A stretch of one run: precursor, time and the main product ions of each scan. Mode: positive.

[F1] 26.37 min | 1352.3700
354.947 100
428.981 78
429.988 42
503.125 39
430.979 37
340.882 36
355.959 28
280.936 26
324.943 23
505.006 19
357.022 18
504.107 17
342.028 12
281.967 9
342.888 8
326.919 8
1318.970 7
369.105 6
415.028 6
325.884 5
282.788 5
579.020 5
578.090 4
327.907 4
1097.134 4
358.958 4
650.991 3
1317.093 3
1318.081 3
329.023 3
416.043 3
344.883 3
1334.659 3
577.185 3
1301.916 3
1292.102 3

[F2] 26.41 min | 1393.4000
1375.012 100
1376.122 71
1319.072 26
672.485 21
1356.702 17
1113.071 17
1349.576 17
1174.183 16
1039.345 16
1377.358 15
1141.579 10
815.851 10
810.039 9
893.783 7
1193.145 7
645.616 7
1178.190 7
1163.196 7
1333.159 6
1204.061 6
1145.551 5
644.596 5
1308.133 5
499.536 4
938.664 4
1308.946 4
1093.221 3
1171.246 3
436.187 3

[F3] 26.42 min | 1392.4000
1373.935 100
1332.222 63
1092.056 59
1335.263 55
1379.964 53
1274.141 49
1331.439 43
1156.969 43
1357.946 41
1375.890 39
1277.307 38
1307.121 38
681.522 37
1077.943 34
1038.508 34
1361.838 32
1260.805 32
1076.100 30
1282.964 27
1346.223 27
696.632 26
1375.017 26
1305.119 25
1058.883 23
1056.097 23
1186.877 22
1383.693 19
1372.029 19
1355.465 18
1289.882 18
1339.797 18
1344.993 17
521.376 17
1307.996 15
792.041 15
1348.228 14

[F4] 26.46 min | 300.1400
282.148 100
283.104 56
254.300 38
242.046 30
265.175 19
81.000 18
178.187 14
182.961 14
229.180 14
164.150 13
211.164 12
170.104 12
212.145 11
215.058 11
168.077 11
272.078 11
137.059 11
241.222 10
165.121 9
152.835 7
208.185 7
149.171 7
264.133 6
219.092 6
271.080 6
207.206 6
225.284 6
239.963 5
122.925 5
195.124 4
150.839 3
194.232 3
245.070 3
216.126 3
160.092 2

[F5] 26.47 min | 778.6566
743.541 100
761.591 19
760.843 10
731.579 5
507.410 3

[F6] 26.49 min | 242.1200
224.160 100
182.202 80
225.158 20
168.075 18
98.028 18
196.139 17
200.119 17
197.150 14
183.108 12
206.203 12
166.024 8
213.063 7
112.116 7
184.203 7
205.126 6
121.110 6
219.825 5
227.997 5
188.842 4
128.072 4
201.064 4
145.958 4
115.116 4
110.033 3
125.996 3
207.174 3
97.120 3
81.032 3
180.205 2
213.985 2
103.110 2
194.035 2

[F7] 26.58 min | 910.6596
863.525 100
892.872 95
847.444 77
891.875 44
831.548 42
850.863 41
817.523 35
849.725 30

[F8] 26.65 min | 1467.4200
1449.013 100
1382.386 67
1407.162 67
1062.334 52
1406.202 45
1396.346 44
1401.108 40
1424.144 37
1409.141 29
1326.875 26
1400.068 26
1389.156 26
1305.495 25
1063.057 21
1267.072 19
736.755 16
1253.217 15
711.592 14
1377.056 13
1404.042 13
1137.263 12
1334.232 12
1297.257 12
1431.930 11
1321.226 10
1220.497 9
1449.932 9
1419.838 9
1235.920 8
1265.501 6

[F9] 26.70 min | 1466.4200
1448.369 100
1449.064 35
1406.248 26
1334.135 18
871.526 18
1335.036 16
1391.940 16
1168.637 14
1074.898 13
1190.036 13
1412.458 12
1174.387 12
931.780 12
1377.091 12
1355.568 11
1401.385 10
1389.071 10
448.219 9
897.774 9
1206.132 8
1291.888 7
1404.510 7
1407.014 6
1139.968 6
1375.977 6
1418.815 5
1394.141 5
482.270 5
1347.064 5
881.047 4
1223.984 3
810.297 3
1367.235 3
882.993 3
1269.013 2

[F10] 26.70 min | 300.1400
282.276 100
283.149 100
265.248 26
240.303 23
254.065 21
114.015 20
215.972 16
199.177 14
109.096 13
226.026 12
268.287 9
205.211 9
152.040 7
264.210 6
106.113 6
258.270 5
255.175 5
168.086 5
90.093 4
212.212 4
194.145 3
241.941 2
111.036 2

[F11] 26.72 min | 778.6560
237.042 100
221.048 76
239.058 62
253.038 51
225.006 21
209.011 21
271.047 19
255.052 18
193.016 10
227.022 9
243.015 7
480.772 7
357.152 7
380.838 7
642.274 7
296.217 6
494.283 6
242.998 6

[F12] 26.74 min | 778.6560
743.533 100
761.480 25
742.798 12
760.492 10
731.500 6

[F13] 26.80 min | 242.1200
224.134 100
182.000 69
225.240 31
200.142 25
184.047 24
169.136 14
98.124 10
183.043 8
223.106 7
154.047 7
164.147 7
212.129 6
206.130 6
137.104 6
179.206 6
139.036 6
124.055 6
186.018 5
196.173 5
207.187 5
197.116 5
153.115 5
132.032 5
171.121 5
123.048 5
137.856 5
128.146 4
172.976 4
135.170 4
181.132 4
96.066 4
125.031 3
156.060 3
213.211 3
111.142 3
143.106 3

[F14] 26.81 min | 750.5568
137.006 100
393.339 94
397.987 87
636.835 87
98.029 86
96.975 86
243.022 80

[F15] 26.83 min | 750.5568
732.574 100
715.550 32
692.493 27
714.370 26
690.512 24
733.481 23
663.562 14
687.594 12
551.146 12
731.618 11
665.152 11
621.874 11
673.475 11
564.356 10
704.202 9
686.804 8
607.366 8
691.429 8
644.395 8
689.632 8
672.618 7
460.211 7
494.330 7
665.858 7
554.307 7
720.482 6
379.372 6
351.365 6
493.500 6
561.506 6
454.397 6
648.785 6
548.226 5
432.316 5
694.454 5
438.140 5

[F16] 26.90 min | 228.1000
210.246 100
168.068 54
211.153 53
170.201 40
169.129 32
182.103 30
187.039 26
175.157 23
186.158 14
126.037 13
209.017 11
110.061 10
170.919 10
200.103 9
123.113 9
185.218 9
95.130 5
151.186 5
163.849 5
183.068 4
109.035 4
198.999 4
81.097 4
134.943 3
155.089 3
147.112 3
213.110 3
107.062 3
188.179 3
142.111 2

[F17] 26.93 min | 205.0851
149.027 100
104.050 18
187.025 11
105.107 4
187.991 3
108.959 3
143.023 3
163.096 3
164.033 3

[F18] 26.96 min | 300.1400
282.120 100
283.135 63
258.284 56
240.059 53
124.055 45
171.025 41
222.154 41
265.217 40
226.105 34
266.211 33
167.894 25
71.985 23
174.051 22
101.001 22
151.011 20
202.192 16
182.060 15
219.181 14
127.949 13
142.877 13
241.000 11
254.275 10
179.195 9
203.041 9
123.119 6
208.097 6
113.108 5
190.050 5
198.172 4

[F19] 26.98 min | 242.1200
224.150 100
181.945 84
206.235 24
200.070 20
225.028 18
195.980 12
169.187 11
183.171 11
207.037 8
98.053 7
214.214 7
213.091 7
223.238 7
112.019 6
120.990 6
138.028 6
205.145 5
184.130 5
108.066 4
168.122 4
106.021 4
127.053 4
165.138 4
122.110 4
185.100 3
126.087 3
198.140 3
143.136 3
215.162 3
124.084 3
193.999 3
170.149 3
142.162 3
113.070 3
136.900 3
196.873 2

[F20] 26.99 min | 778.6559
221.048 100
237.043 95
239.059 60
253.036 48
612.167 22
233.063 20
357.146 20
232.101 19
213.209 18
282.715 18
671.999 18
521.444 17
93.032 17
604.629 17
593.030 17
94.866 17
133.162 16
505.859 15
205.047 15

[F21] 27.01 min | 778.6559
743.510 100
761.512 22
760.518 10
731.480 5

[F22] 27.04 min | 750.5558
687.068 100
351.047 95
123.079 94
598.277 83
246.885 82
238.749 81
241.216 79
473.412 79
732.596 79
210.181 75
179.849 72
465.510 72
213.145 69
125.112 68
180.821 65
97.898 62

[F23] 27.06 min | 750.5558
732.461 100
733.563 67
692.320 32
715.451 30
690.452 30
663.408 30
714.683 28
665.102 25
686.491 18
720.511 18
741.247 16
479.436 16
603.204 16
423.190 16
687.588 15
460.193 13
703.277 12
672.376 12
704.594 12
723.515 9
191.226 9
709.347 9
507.271 9
706.468 8
722.516 8
629.487 8
510.129 8
380.441 8
718.629 8
463.458 8
494.438 8
579.594 7
249.089 7
620.320 7
661.555 6
453.286 6

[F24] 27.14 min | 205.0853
148.935 100
104.079 17
187.206 11
163.129 9
105.129 8
164.040 5
145.156 3
135.089 3
109.088 2

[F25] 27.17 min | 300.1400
282.228 100
283.222 81
97.040 20
240.068 18
129.982 15
236.274 15
226.100 14
245.100 14
227.034 11
255.219 10
114.109 9
154.056 9
178.162 9
185.929 8
242.078 8
176.993 7
155.008 6
254.140 5
197.159 4
259.099 4
281.301 3
206.209 3

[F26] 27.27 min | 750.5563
732.421 100
663.486 32
733.441 27
715.635 22
690.563 22
714.667 20
692.379 16
712.812 15
620.363 13
512.309 13
559.387 13
704.693 12
603.708 12
720.493 11
490.309 11
618.462 11
689.679 10
223.215 10
614.289 9
562.399 9
415.076 9
742.434 8
358.230 8
687.520 8
285.076 8
592.576 8
437.261 8
669.605 8
674.347 8
665.422 7
703.726 7
456.177 7
234.959 7
383.204 7
466.328 7
371.172 7

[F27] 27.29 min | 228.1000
211.120 100
210.174 84
170.066 64
182.108 46
192.161 46
169.119 38
167.888 33
186.061 22
187.031 20
193.184 18
184.234 14
166.146 12
150.108 6
175.161 5
188.032 5
108.941 5
112.087 4
154.067 4
113.065 4
183.038 4
140.059 4
100.051 4
152.141 3
200.133 3
138.037 3
88.086 3
123.102 3
213.116 3

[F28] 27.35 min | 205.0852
148.968 100
104.086 22
105.091 11
135.161 5
163.094 5
163.963 4
161.041 3

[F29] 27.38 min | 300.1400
283.213 100
282.250 79
240.096 54
242.170 23
264.112 21
113.923 18
136.962 18
169.995 15
216.101 14
207.014 13
259.116 12
252.111 11
150.009 11
171.170 8
178.979 8
212.223 7
169.021 7
128.156 6
127.017 6
81.019 5
83.053 5
139.060 5
182.018 5
281.321 4
156.110 4
256.218 3
146.000 3
284.131 3
265.199 3
258.121 3

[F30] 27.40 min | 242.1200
182.000 100
224.148 66
225.099 36
169.057 30
206.114 18
223.281 15
200.021 15
98.010 10
205.144 9
183.023 8
142.146 8
156.163 8
168.100 7
184.127 7
179.111 7
164.107 6
170.112 5
111.066 4
198.253 3
214.188 3
150.153 3
128.138 3
127.078 3
97.028 3
207.121 2
132.999 2
156.909 2
201.091 2
213.190 2

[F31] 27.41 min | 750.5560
462.005 100
533.474 86
99.066 82
605.964 80
278.318 80
404.283 78
662.037 78
477.442 77
395.835 74
277.182 73
419.339 71
467.529 65

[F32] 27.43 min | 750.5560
732.561 100
690.718 38
715.410 35
663.479 34
690.007 31
733.562 29
662.572 21
731.751 21
692.280 17
741.506 17
665.256 17
560.627 15
687.690 13
620.455 12
676.283 12
714.401 11
704.548 11
660.458 11
691.661 10
618.298 10
283.129 10
658.553 10
314.263 9
379.161 9
476.364 9
686.017 9
506.565 8
670.359 8
720.303 8
591.672 8
605.558 8
428.194 8
520.422 8
537.931 8
466.509 8
399.915 7

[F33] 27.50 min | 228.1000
210.158 100
211.253 86
170.147 72
187.066 47
192.226 41
168.997 39
186.202 31
193.236 27
168.064 25
134.122 21
112.110 17
152.081 12
205.137 10
164.846 9
171.033 8
157.091 8
156.201 7
111.132 6
148.178 5
187.984 5
167.146 5
183.168 5
184.098 5
88.111 3
109.144 3
147.163 3
110.051 2

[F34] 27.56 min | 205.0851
148.928 100
104.063 20
187.198 12
105.026 7
163.118 6
188.176 4
177.197 3
135.119 2

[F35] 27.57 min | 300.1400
283.247 100
121.073 28
226.134 22
181.181 21
265.275 20
239.963 16
254.124 14
85.086 12
224.881 11
243.270 11
240.931 11
227.097 10
83.071 9
185.211 9
187.133 8
84.090 7
166.027 7
252.215 7
272.097 7
228.207 6
264.204 5
163.043 5
255.169 5
238.206 4
270.175 4
155.939 4
201.182 4

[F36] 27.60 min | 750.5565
732.761 100
382.407 16
551.328 11
382.111 10
325.277 9
168.167 8
182.054 8

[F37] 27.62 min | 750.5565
732.636 100
733.568 8
714.701 8
690.372 7
665.148 6
692.405 6
663.322 5
715.582 3
714.051 3
495.379 3
691.313 3
281.095 3
620.454 3
592.242 3
614.353 2
502.219 2
661.893 2
697.628 2
704.591 2
607.056 2
676.531 2
650.179 2
382.385 2
352.153 2
438.452 2
674.350 2

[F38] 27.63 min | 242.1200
224.195 100
182.123 87
200.028 31
169.051 28
214.194 20
196.164 15
225.287 14
183.087 12
205.198 11
199.236 8
122.084 8
98.068 8
206.155 6
142.043 5
207.200 5
112.922 5
197.903 4
184.080 4
195.155 4
140.933 4
123.063 4
136.994 4
160.135 3
186.081 3
120.934 3
167.179 3
170.164 2

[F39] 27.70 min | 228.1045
210.170 100
192.242 91
170.137 76
211.143 70
186.150 55
186.956 43
169.119 39
193.158 32
168.082 30
182.173 21
140.138 16
123.990 16
165.034 14
185.164 13
194.206 11
125.020 9
200.197 9
154.063 7
180.945 6
149.157 6
223.278 6
150.049 6
99.115 5
226.025 4
184.214 4
141.136 4
109.127 4
155.101 4
195.060 4
139.092 4
98.037 4
205.051 4
112.150 3
143.089 3
100.103 3
198.078 3

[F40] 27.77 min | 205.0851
148.960 100
104.057 14
105.030 10
163.117 8
187.160 7
161.142 5
158.917 3
164.115 2
177.099 2

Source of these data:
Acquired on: LTQ Velos ETD
This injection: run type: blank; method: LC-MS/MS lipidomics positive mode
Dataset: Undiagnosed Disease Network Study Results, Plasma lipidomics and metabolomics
